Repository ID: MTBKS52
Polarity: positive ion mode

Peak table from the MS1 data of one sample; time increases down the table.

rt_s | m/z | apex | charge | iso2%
975 | 519.471 | 1.4e1 | - | -
976 | 548.522 | 4.4e1 | - | -
976 | 561.508 | 3.2e1 | - | -
976 | 532.486 | 2.8e1 | - | -
976 | 141.984 | 2.7e1 | - | -
976 | 102.130 | 2.1e1 | - | -
976 | 621.429 | 1.9e1 | - | -
976 | 530.474 | 1.9e1 | - | -
976 | 623.623 | 4.5e1 | - | -
976 | 628.588 | 3.8e1 | - | -
976 | 520.486 | 3.0e1 | - | -
976 | 679.686 | 2.6e1 | - | -
976 | 639.687 | 1.7e1 | - | -
976 | 424.380 | 1.6e1 | - | -
977 | 590.577 | 5.6e1 | - | -
977 | 605.573 | 4.6e1 | - | -
977 | 621.609 | 4.5e1 | - | -
977 | 565.561 | 3.7e1 | - | -
977 | 647.633 | 3.4e1 | - | -
977 | 668.655 | 3.1e1 | - | -
977 | 541.561 | 2.3e1 | - | -
977 | 927.251 | 2.2e1 | 1 | -
977 | 550.545 | 5.1e1 | - | -
977 | 692.707 | 3.9e1 | - | -
977 | 619.613 | 3.8e1 | - | -
977 | 549.524 | 3.4e1 | - | -
977 | 535.502 | 2.7e1 | - | -
977 | 643.602 | 2.6e1 | - | -
977 | 217.107 | 2.3e1 | - | -
977 | 498.498 | 2.1e1 | - | -
977 | 112.090 | 2.0e1 | - | -
977 | 570.482 | 1.9e1 | - | -
977 | 142.992 | 1.4e1 | - | -
978 | 644.609 | 4.2e1 | - | -
978 | 539.536 | 3.2e1 | - | -
978 | 709.670 | 2.3e1 | - | -
978 | 557.472 | 2.2e1 | - | -
978 | 335.278 | 1.5e1 | - | -
978 | 171.159 | 1.2e1 | - | -
978 | 610.622 | 5.6e1 | - | -
978 | 406.330 | 5.0e1 | - | -
978 | 581.588 | 4.8e1 | - | -
978 | 664.664 | 4.4e1 | - | -
978 | 616.575 | 4.0e1 | - | -
978 | 526.542 | 3.4e1 | - | -
978 | 487.374 | 2.1e1 | - | -
978 | 228.207 | 1.0e1 | - | -
979 | 658.628 | 4.6e1 | - | -
979 | 656.601 | 3.0e1 | - | -
979 | 625.634 | 2.9e1 | - | -
979 | 509.498 | 2.4e1 | - | -
979 | 313.241 | 2.2e1 | - | -
979 | 598.635 | 2.1e1 | - | -
979 | 679.706 | 2.0e1 | - | -
979 | 636.649 | 5.6e1 | - | -
979 | 607.601 | 4.7e1 | - | -
979 | 341.272 | 2.6e1 | - | -
979 | 756.727 | 1.3e1 | - | -
979 | 796.558 | 1.1e1 | - | -
980 | 538.547 | 5.5e1 | - | -
980 | 624.652 | 5.0e1 | - | -
980 | 690.681 | 3.8e1 | - | -
980 | 454.402 | 2.0e1 | - | -
980 | 658.513 | 1.7e1 | - | -
980 | 622.623 | 5.4e1 | 1 | -
980 | 550.537 | 5.3e1 | - | -
980 | 579.567 | 4.3e1 | - | -
980 | 600.549 | 3.4e1 | - | -
980 | 443.349 | 1.9e1 | - | -
980 | 514.546 | 1.8e1 | - | -
980 | 384.355 | 1.5e1 | - | -
981 | 630.599 | 4.8e1 | - | -
981 | 511.506 | 2.2e1 | - | -
981 | 927.275 | 1.4e1 | - | -
981 | 457.353 | 1.2e1 | - | -
981 | 621.612 | 3.9e1 | - | -
981 | 100.509 | 2.6e1 | - | -
981 | 486.503 | 1.6e1 | - | -
981 | 468.396 | 1.4e1 | - | -
982 | 609.625 | 4.2e1 | - | -
982 | 617.575 | 3.3e1 | - | -
982 | 539.538 | 3.0e1 | - | -
982 | 684.636 | 2.9e1 | 1 | -
982 | 724.679 | 1.7e1 | - | -
982 | 610.632 | 4.9e1 | - | -
982 | 182.196 | 4.4e1 | - | -
982 | 652.677 | 4.1e1 | - | -
982 | 637.645 | 3.7e1 | - | -
982 | 575.532 | 3.1e1 | - | -
982 | 561.517 | 3.1e1 | - | -
982 | 103.961 | 3.0e1 | - | -
982 | 537.523 | 2.7e1 | - | -
982 | 583.614 | 2.4e1 | - | -
982 | 439.325 | 1.0e1 | - | -
983 | 678.688 | 5.0e1 | - | -
983 | 591.570 | 4.4e1 | - | -
983 | 523.508 | 2.4e1 | - | -
983 | 497.489 | 1.4e1 | - | -
983 | 102.097 | 1.3e1 | - | -
983 | 536.523 | 4.6e1 | - | -
983 | 565.553 | 3.8e1 | - | -
983 | 661.652 | 2.8e1 | - | -
984 | 633.606 | 4.9e1 | - | -
984 | 593.589 | 4.3e1 | - | -
984 | 553.559 | 3.8e1 | - | -
984 | 625.649 | 3.0e1 | - | -
984 | 597.610 | 2.6e1 | - | -
984 | 616.589 | 4.5e1 | - | -
984 | 704.696 | 2.7e1 | - | -
984 | 611.535 | 1.8e1 | - | -
984 | 724.706 | 1.7e1 | - | -
984 | 495.496 | 1.2e1 | - | -
985 | 662.662 | 5.5e1 | - | -
985 | 660.653 | 5.0e1 | - | -
985 | 595.599 | 4.8e1 | - | -
985 | 676.663 | 4.3e1 | - | -
985 | 146.986 | 3.9e1 | - | -
985 | 663.478 | 1.8e1 | - | -
985 | 499.400 | 1.4e1 | - | -
985 | 642.594 | 3.4e1 | - | -
985 | 615.559 | 3.1e1 | - | -
985 | 103.958 | 2.7e1 | - | -
985 | 627.561 | 1.9e1 | - | -
985 | 186.985 | 1.8e1 | - | -
985 | 415.311 | 1.5e1 | - | -
985 | 393.311 | 1.2e1 | - | -
986 | 648.654 | 5.2e1 | - | -
986 | 552.550 | 5.2e1 | - | -
986 | 526.538 | 3.7e1 | - | -
986 | 583.601 | 2.8e1 | - | -
986 | 546.509 | 2.6e1 | - | -
986 | 559.505 | 2.4e1 | - | -
986 | 399.321 | 2.4e1 | - | -
986 | 528.430 | 2.1e1 | - | -
986 | 528.564 | 1.7e1 | - | -
986 | 602.572 | 4.8e1 | - | -
986 | 688.670 | 4.5e1 | - | -
986 | 560.524 | 3.4e1 | - | -
986 | 313.245 | 2.7e1 | - | -
986 | 217.112 | 2.2e1 | - | -
986 | 484.498 | 2.1e1 | - | -
987 | 581.579 | 5.1e1 | - | -
987 | 496.494 | 2.7e1 | - | -
987 | 518.476 | 1.6e1 | - | -
987 | 170.103 | 1.5e1 | - | -
987 | 250.183 | 1.4e1 | - | -
987 | 394.340 | 1.0e1 | - | -
987 | 596.622 | 5.7e1 | 1 | -
987 | 562.534 | 5.4e1 | - | -
987 | 585.526 | 2.8e1 | - | -
987 | 570.602 | 2.4e1 | - | -
987 | 712.647 | 2.2e1 | - | -
987 | 703.684 | 1.9e1 | - | -
987 | 129.995 | 1.5e1 | - | -
987 | 484.384 | 1.4e1 | - | -
988 | 600.557 | 3.5e1 | - | -
988 | 657.605 | 3.0e1 | - | -
988 | 520.488 | 2.4e1 | - | -
988 | 510.512 | 2.2e1 | - | -
988 | 543.452 | 1.6e1 | - | -
988 | 647.639 | 4.0e1 | - | -
988 | 690.680 | 3.8e1 | 1 | -
988 | 674.663 | 3.6e1 | - | -
988 | 548.526 | 3.5e1 | - | -
988 | 628.582 | 3.1e1 | - | -
988 | 663.664 | 3.1e1 | - | -
988 | 341.262 | 1.5e1 | - | -
988 | 215.123 | 1.1e1 | - | -
989 | 582.603 | 5.4e1 | - | -
989 | 538.537 | 4.3e1 | - | -
989 | 547.508 | 3.0e1 | - | -
989 | 445.322 | 2.8e1 | - | -
989 | 520.496 | 2.4e1 | - | -
989 | 750.533 | 2.3e1 | - | -
989 | 718.709 | 2.3e1 | - | -
989 | 808.563 | 1.4e1 | - | -
989 | 927.261 | 1.3e1 | - | -
989 | 637.633 | 3.7e1 | - | -
989 | 522.508 | 3.7e1 | - | -
989 | 553.558 | 3.0e1 | - | -
989 | 696.670 | 2.5e1 | - | -
989 | 629.572 | 2.2e1 | - | -
990 | 617.584 | 4.4e1 | - | -
990 | 581.587 | 3.8e1 | - | -
990 | 661.650 | 3.7e1 | - | -
990 | 385.294 | 3.1e1 | - | -
990 | 814.523 | 2.3e1 | - | -
990 | 399.317 | 2.3e1 | - | -
990 | 710.666 | 2.0e1 | - | -
990 | 397.335 | 1.7e1 | - | -
990 | 534.508 | 3.3e1 | - | -
990 | 702.684 | 3.3e1 | - | -
990 | 508.489 | 2.8e1 | - | -
990 | 371.282 | 2.5e1 | - | -
990 | 523.510 | 2.1e1 | - | -
990 | 625.207 | 1.9e1 | - | -
990 | 702.548 | 1.5e1 | - | -
990 | 483.472 | 1.2e1 | - | -
991 | 621.612 | 4.7e1 | - | -
991 | 633.621 | 3.8e1 | - | -
